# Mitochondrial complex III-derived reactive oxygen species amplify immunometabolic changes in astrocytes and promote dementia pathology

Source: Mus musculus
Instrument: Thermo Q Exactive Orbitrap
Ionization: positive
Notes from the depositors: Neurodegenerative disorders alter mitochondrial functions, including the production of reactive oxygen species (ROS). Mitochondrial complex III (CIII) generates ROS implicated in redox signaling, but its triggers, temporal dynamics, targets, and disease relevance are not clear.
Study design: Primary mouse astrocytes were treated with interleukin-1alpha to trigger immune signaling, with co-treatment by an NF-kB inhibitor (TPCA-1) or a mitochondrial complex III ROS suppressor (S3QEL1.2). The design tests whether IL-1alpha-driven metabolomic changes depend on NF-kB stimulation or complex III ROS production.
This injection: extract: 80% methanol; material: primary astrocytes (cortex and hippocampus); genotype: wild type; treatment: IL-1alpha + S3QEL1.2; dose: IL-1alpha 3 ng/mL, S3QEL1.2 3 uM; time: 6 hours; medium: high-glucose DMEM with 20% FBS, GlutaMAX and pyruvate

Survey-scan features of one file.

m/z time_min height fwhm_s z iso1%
359.164 2.07 4.6e4 8 - -
360.362 2.07 3.7e4 7 - -
251.185 2.09 4.6e5 11 1 13
508.376 2.09 3.6e5 25 - -
568.339 2.09 2.6e5 22 1 39
652.410 2.09 2.6e5 16 1 36
446.326 2.09 1.6e5 21 1 29
550.386 2.09 1.6e5 23 - -
170.129 2.09 9.8e4 33 - -
787.663 2.09 8.2e4 30 - -
548.371 2.09 7.6e4 23 - -
574.385 2.09 5.5e4 8 - -
127.112 2.09 5.2e4 16 - -
552.401 2.09 4.4e4 23 - -
476.373 2.09 3.8e4 8 - -
424.341 2.11 3.7e5 21 1 27
570.354 2.11 3.2e5 23 1 44
572.370 2.11 2.9e5 24 1 38
288.289 2.11 1.7e5 29 1 18
412.341 2.11 1.5e5 21 - -
379.248 2.11 1.0e5 18 - -
332.069 2.11 7.2e4 8 - -
451.361 2.11 4.7e4 13 - -
576.465 2.11 4.7e4 10 - -
141.091 2.11 3.6e4 8 - -
494.360 2.13 2.3e5 24 - -
414.357 2.13 1.3e5 24 - -
422.326 2.13 1.1e5 22 - -
89.060 2.13 5.8e4 75 - -
172.152 2.13 5.2e4 6 - -
191.128 2.13 4.7e4 5 - -
402.348 2.15 1.1e5 22 - -
216.196 2.15 8.1e4 13 - -
302.232 2.15 7.0e4 12 - -
536.370 2.15 6.3e4 18 - -
267.195 2.15 5.0e4 7 - -
151.061 2.15 4.8e4 64 - -
697.440 2.15 4.6e4 7 - -
237.169 2.15 4.5e4 7 - -
135.055 2.15 3.2e4 13 - -
